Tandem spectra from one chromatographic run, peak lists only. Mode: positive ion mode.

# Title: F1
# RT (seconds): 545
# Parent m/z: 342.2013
# mz	RA
107.081	39.5
128.049	25.5
131.078	35.0
142.045	68.8
143.084	25.5
145.097	100.0
156.068	31.2
157.093	36.3
159.113	36.9
168.097	23.6
173.124	68.2
185.124	24.8
194.052	24.2
199.101	24.8
200.196	25.5
202.087	24.2
213.122	39.5
232.098	40.8
288.116	25.5
288.159	48.4

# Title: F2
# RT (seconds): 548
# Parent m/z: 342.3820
# mz	RA
101.063	26.7
101.069	20.5
102.074	26.7
102.080	70.8
102.087	100.0
102.093	82.6
102.100	40.4
120.092	42.2
120.099	67.7
120.106	55.3
120.113	21.7
123.082	20.5
128.035	19.9
131.071	22.4
131.078	29.8
135.115	20.5
143.084	24.8
143.092	24.8
181.102	19.9
181.111	21.7
181.128	22.4
184.106	21.7
187.100	20.5
187.108	24.8
192.957	19.9
229.070	21.7
300.316	33.5
300.327	25.5

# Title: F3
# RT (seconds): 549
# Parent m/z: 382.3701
# mz	RA
97.099	7.0
97.105	5.0
102.125	100.0
113.098	12.8
154.983	8.1
175.102	10.1
196.012	10.5
290.265	8.9
303.284	8.5
378.374	8.5

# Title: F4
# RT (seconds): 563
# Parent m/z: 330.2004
# mz	RA
95.076	22.2
95.082	38.6
95.088	27.2
105.066	38.6
107.094	100.0
109.102	30.4
111.081	18.4
121.096	20.9
131.085	19.6
135.078	29.7
137.131	19.0
144.089	19.0
149.048	48.7
171.107	23.4
191.214	20.3
250.031	20.3
282.313	58.3
285.170	21.5
301.208	20.3

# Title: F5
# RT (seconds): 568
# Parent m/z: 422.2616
# mz	RA
99.005	39.1
101.012	38.0
101.018	40.2
107.074	38.0
107.081	56.5
107.088	37.0
135.122	32.6
158.969	42.4
158.977	72.8
158.985	66.3
158.993	40.2
159.001	31.5
160.969	33.7
160.977	71.7
160.985	68.5
160.993	34.8
179.176	39.1
199.011	38.0
216.053	51.1
216.062	65.2
216.071	37.0
268.081	35.9
330.248	37.0
336.301	43.5
411.666	95.7
411.691	100.0
411.769	65.2
419.278	39.1

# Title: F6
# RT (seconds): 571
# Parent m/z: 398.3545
# mz	RA
95.082	23.5
97.024	31.8
97.030	35.3
102.113	30.6
119.071	27.1
119.078	76.5
119.085	85.9
119.092	47.1
121.068	47.1
121.075	43.5
173.115	23.5
173.124	25.9
177.175	25.9
181.128	32.9
181.136	25.9
232.001	30.6
239.038	31.8
239.048	32.9
280.289	22.4
280.300	30.6
280.311	22.4
311.334	24.7
338.330	70.6
338.342	100.0
338.354	80.0
338.365	29.4
340.331	31.8
340.342	28.2

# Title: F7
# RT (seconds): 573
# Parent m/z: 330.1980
# mz	RA
95.076	24.2
95.082	32.9
95.088	23.0
97.024	27.3
97.030	26.7
107.074	33.5
107.081	81.3
107.088	100.0
107.094	70.2
107.101	35.4
117.063	24.8
117.070	29.2
121.047	18.6
121.089	20.5
123.040	19.9
131.042	19.9
137.056	23.0
137.064	37.3
137.071	28.0
141.078	21.7
149.063	22.4
154.983	19.9
157.093	26.1
157.101	19.9
160.076	19.9
185.885	22.4
215.129	19.9
215.139	24.2

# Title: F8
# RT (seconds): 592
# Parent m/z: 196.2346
# mz	RA
95.039	51.5
95.045	100.0
95.051	87.9
95.057	39.4
124.113	66.7
124.120	90.9
124.127	60.6
190.056	24.2
190.074	24.2

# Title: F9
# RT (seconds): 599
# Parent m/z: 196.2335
# mz	RA
111.121	38.1
132.047	69.0
138.062	100.0
164.005	76.2

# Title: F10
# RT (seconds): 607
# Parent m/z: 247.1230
# mz	RA
105.047	65.1
115.952	58.2
121.096	100.0
131.005	27.9
145.097	65.1
156.926	30.2
175.135	65.1
176.112	81.4
193.001	60.4
225.155	48.8

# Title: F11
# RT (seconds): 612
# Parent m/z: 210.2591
# mz	RA
98.040	28.1
98.047	82.5
98.053	100.0
98.059	61.4
98.065	24.6
100.101	22.8
102.100	36.8
102.106	56.2
102.113	36.8
107.074	33.3
107.081	50.9
107.088	35.1
126.995	38.6
127.002	33.3
133.078	21.1
133.085	43.8
133.093	43.8
155.901	21.1

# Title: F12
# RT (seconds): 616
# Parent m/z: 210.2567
# mz	RA
100.018	92.6
100.025	100.0
100.031	55.6
100.095	40.7

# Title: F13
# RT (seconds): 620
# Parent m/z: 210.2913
# mz	RA
100.025	58.2
100.031	58.2
118.925	83.7
118.960	44.2
119.085	83.7
122.091	65.1
133.005	74.4
149.972	30.2
153.013	62.8
186.085	100.0
190.074	27.9

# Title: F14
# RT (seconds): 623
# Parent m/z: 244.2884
# mz	RA
114.956	88.0
126.095	84.0
142.166	100.0
155.901	64.0
229.194	36.0

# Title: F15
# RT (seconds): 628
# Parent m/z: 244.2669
# mz	RA
97.984	20.8
97.990	26.7
97.996	14.2
102.125	100.0
103.129	50.0
115.051	15.8
117.070	25.8
123.110	22.5
173.090	20.0
199.128	22.5

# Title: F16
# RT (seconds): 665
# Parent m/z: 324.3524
# mz	RA
95.076	35.5
95.082	81.0
95.088	82.7
95.095	47.1
97.055	33.1
97.062	45.5
97.068	28.9
97.093	28.9
97.099	29.8
97.105	40.5
97.112	41.3
97.118	33.1
105.060	42.1
105.066	55.4
105.073	45.5
107.081	55.4
107.088	74.4
107.094	47.1
109.088	48.8
109.095	100.0
109.102	90.9
109.108	39.7
119.071	36.4
119.078	73.5
119.085	66.9
119.092	27.3
125.091	30.6
186.206	30.6

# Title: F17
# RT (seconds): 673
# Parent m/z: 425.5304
# mz	RA
107.088	28.8
111.074	38.1
111.081	47.5
111.087	28.8
123.145	28.8
134.047	34.7
134.054	29.7
137.123	29.7
155.078	29.7
189.068	39.0
189.077	77.1
189.086	65.2
200.052	39.8
200.061	65.2
200.070	62.7
200.079	45.8
209.126	33.1
214.069	30.5
214.078	51.7
214.087	52.5
226.071	66.9
226.080	100.0
226.090	67.8
296.323	33.1
363.259	30.5
411.666	61.0
411.691	67.8
411.769	61.0

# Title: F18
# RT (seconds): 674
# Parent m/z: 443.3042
# mz	RA
97.093	22.0
97.099	37.9
97.105	32.4
102.119	34.6
102.125	86.8
102.132	100.0
102.138	57.7
107.088	18.7
107.094	16.5
109.102	18.7
119.078	18.1
131.093	17.6
151.070	16.5
165.922	18.7
180.983	19.2
189.147	18.1
189.155	17.0
193.160	16.5
219.210	18.1
219.219	19.2
229.195	16.5
255.159	17.0
255.169	29.1
255.179	20.9
411.666	41.7
411.691	59.3
411.769	19.8
441.383	17.6

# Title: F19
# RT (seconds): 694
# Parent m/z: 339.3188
# mz	RA
95.076	40.1
95.082	70.4
95.088	66.1
95.095	38.9
97.055	40.1
97.062	61.1
97.068	43.2
97.087	52.5
97.093	93.8
97.099	100.0
97.105	57.4
107.088	34.6
109.088	27.8
109.095	56.8
109.102	63.6
109.108	37.6
121.096	30.2
125.091	32.7
125.098	30.9
135.108	27.8
135.115	40.1
135.123	42.6
135.130	48.8
135.137	46.3
139.094	27.8
139.101	45.7
139.109	41.4
167.143	28.4

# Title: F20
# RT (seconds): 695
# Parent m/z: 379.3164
# mz	RA
97.062	29.2
97.068	36.1
98.103	33.3
98.109	26.4
111.087	31.9
111.114	100.0
119.078	41.7
121.089	33.3
122.105	87.5
127.095	33.3
135.115	50.0
151.141	55.6
158.985	40.3
185.003	29.2
214.013	94.4
225.165	37.5
363.283	33.3

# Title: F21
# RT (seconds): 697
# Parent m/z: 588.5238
# mz	RA
95.076	29.3
97.093	35.4
97.099	41.4
131.071	32.8
133.085	27.6
135.115	34.5
135.123	37.1
137.116	27.6
175.135	30.2
175.144	44.0
175.152	31.0
290.244	27.6
313.253	42.2
313.264	41.4
313.275	31.0
370.203	27.6
372.026	31.0
372.039	35.4
411.666	68.9
411.692	100.0
411.769	73.3
433.202	33.6
433.215	28.4
479.409	31.0
479.423	34.5
568.381	32.8
568.396	46.6
568.411	39.6

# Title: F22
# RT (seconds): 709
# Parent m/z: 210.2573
# mz	RA
130.149	100.0
141.093	96.0
159.987	100.0
185.012	64.0
199.980	96.0

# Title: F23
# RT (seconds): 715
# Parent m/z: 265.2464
# mz	RA
98.973	44.0
98.979	50.0
98.986	36.0
98.992	34.0
105.066	52.0
107.081	20.0
135.108	100.0
139.979	50.0
147.131	52.0
152.973	28.0
155.885	24.0
190.004	56.0

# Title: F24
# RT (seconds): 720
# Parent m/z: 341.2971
# mz	RA
95.064	38.6
95.070	52.3
95.076	80.7
95.082	88.6
95.088	52.3
95.113	27.3
95.119	28.4
97.087	33.0
97.093	77.3
97.099	100.0
97.106	61.4
109.088	34.1
109.095	72.7
109.102	65.9
109.108	27.3
111.107	30.7
124.127	25.0
162.974	31.8
162.982	30.7
224.241	37.5
224.251	33.0
296.334	28.4
296.345	23.9
297.319	27.3
297.330	37.5
324.354	33.0
324.366	45.5
324.377	28.4

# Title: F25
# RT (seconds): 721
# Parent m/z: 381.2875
# mz	RA
95.070	38.7
95.076	96.0
95.082	100.0
95.088	48.0
96.057	40.0
96.063	53.3
96.069	34.7
110.039	40.0
110.046	41.3
110.052	46.7
110.059	45.3
110.099	33.3
110.106	26.7
136.974	26.7
170.983	28.0
199.971	29.3
214.004	50.7
214.013	76.0
214.022	48.0
214.060	44.0
214.069	41.3
218.008	33.3
313.275	38.7
313.287	33.3
322.310	32.0
322.344	28.0
334.324	42.7
334.335	33.3

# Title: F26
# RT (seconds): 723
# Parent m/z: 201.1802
# mz	RA
105.099	100.0
107.081	77.4
114.025	25.8
125.098	25.8
140.972	29.0

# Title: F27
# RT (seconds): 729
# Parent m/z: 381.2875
# mz	RA
95.070	19.4
95.076	74.5
95.082	100.0
95.088	72.8
95.095	44.4
95.101	25.6
96.088	14.4
102.119	13.9
102.125	14.4
110.092	21.7
110.099	31.7
110.106	19.4
111.107	16.1
111.114	21.7
111.121	14.4
124.113	19.4
124.120	18.3
138.122	14.4
138.129	17.8
174.128	16.7
174.136	15.6
182.146	14.4
198.134	20.6
198.143	17.8
235.146	14.4
296.313	19.4
296.323	25.0
297.330	20.0

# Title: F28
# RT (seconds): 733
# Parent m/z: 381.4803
# mz	RA
95.076	30.1
95.082	60.3
95.088	57.8
95.095	30.1
97.093	30.1
97.099	33.7
102.138	33.7
107.094	30.1
109.095	63.9
109.102	59.0
156.989	50.6
156.997	44.6
169.095	30.1
169.103	34.9
197.116	30.1
198.922	38.5
212.140	32.5
219.135	34.9
249.178	32.5
249.309	31.3
252.185	31.3
285.063	36.1
296.313	50.6
296.323	100.0
296.334	92.8
296.345	50.6
346.321	31.3
346.332	37.4

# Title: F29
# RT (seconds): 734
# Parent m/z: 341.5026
# mz	RA
95.070	29.8
95.076	83.0
95.082	100.0
95.088	48.9
97.093	57.5
97.099	78.7
97.106	48.9
98.097	44.7
98.103	53.2
98.109	31.9
155.901	25.5
268.237	34.0
312.871	34.0
313.107	25.5
325.316	31.9
325.327	34.0

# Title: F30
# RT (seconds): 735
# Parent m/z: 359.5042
# mz	RA
95.076	57.4
95.082	100.0
95.088	96.6
95.095	54.7
95.101	20.3
97.055	21.6
97.062	16.2
97.093	23.0
97.099	33.1
97.106	19.6
101.056	19.6
101.063	19.6
117.104	15.5
124.106	18.9
124.113	20.9
130.048	22.3
130.055	32.4
130.062	22.3
145.855	16.9
149.125	18.2
149.133	16.9
205.059	24.3
205.068	20.9
255.301	21.6
255.311	20.9
274.125	16.9
274.135	20.9
303.129	17.6

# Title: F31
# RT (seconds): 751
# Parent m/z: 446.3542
# mz	RA
102.119	27.1
102.125	41.1
102.132	38.0
121.082	22.5
121.089	26.4
122.098	23.3
122.105	22.5
144.066	27.1
147.054	35.7
147.062	34.9
147.085	24.0
154.130	25.6
156.060	24.0
235.156	23.3
237.147	24.8
237.156	30.2
294.315	28.7
337.291	27.9
377.312	72.1
377.325	100.0
377.337	79.1
377.349	37.2
408.322	27.9
408.335	39.5
408.348	29.5
411.666	80.6
411.692	74.4
411.769	52.7

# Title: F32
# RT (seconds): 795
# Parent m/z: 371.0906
# mz	RA
102.125	100.0
287.007	31.6
296.323	39.5
313.197	30.3
368.421	46.0

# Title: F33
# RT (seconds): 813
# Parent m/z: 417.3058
# mz	RA
137.131	30.2
140.076	33.3
142.083	20.8
158.121	20.8
158.977	26.0
159.113	30.2
196.039	22.9
217.128	16.7
243.021	31.2
254.966	26.0
298.317	21.9
330.283	21.9
352.017	25.0
378.325	36.5
411.666	100.0
411.692	91.7
411.769	45.8

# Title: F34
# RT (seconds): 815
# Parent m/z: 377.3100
# mz	RA
102.138	12.2
107.081	31.9
130.142	13.6
131.085	15.0
145.097	15.0
149.133	28.2
157.101	100.0
158.977	17.4
159.113	73.2
170.104	14.1
209.117	12.2
251.177	13.1
264.226	11.7

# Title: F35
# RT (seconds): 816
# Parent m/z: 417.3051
# mz	RA
135.115	32.0
140.061	33.0
142.083	27.0
142.121	34.0
158.985	23.0
371.279	21.0
378.312	31.0
411.666	80.0
411.692	100.0
411.743	24.0
411.769	52.0
412.014	12.0

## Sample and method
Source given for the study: Fungi
Acquired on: micrOTOF
Study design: Crude extracts of fungal strains isolated from the root endosphere of various plant species across Europe were profiled by UPLC-HR-ESI-MS/MS for chemotaxonomy. Each run is a different strain grown in pure culture, so there is no designed comparison between conditions.
Preparation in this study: Crude extracts of fungal pure cultures analysed by UPLC-HR-ESI-MS/MS on a micrOTOF instrument.
Material: crude extract of pure culture
Setting: root endosphere of plants, Europe
Method: UPLC-HR-ESI-MS/MS micrOTOF
Title: Metabolomics-based chemotaxonomy of root endophytic fungi - UPLC-HR-ESI-MS/MS dataset
Keywords: Endophytes, Fungi
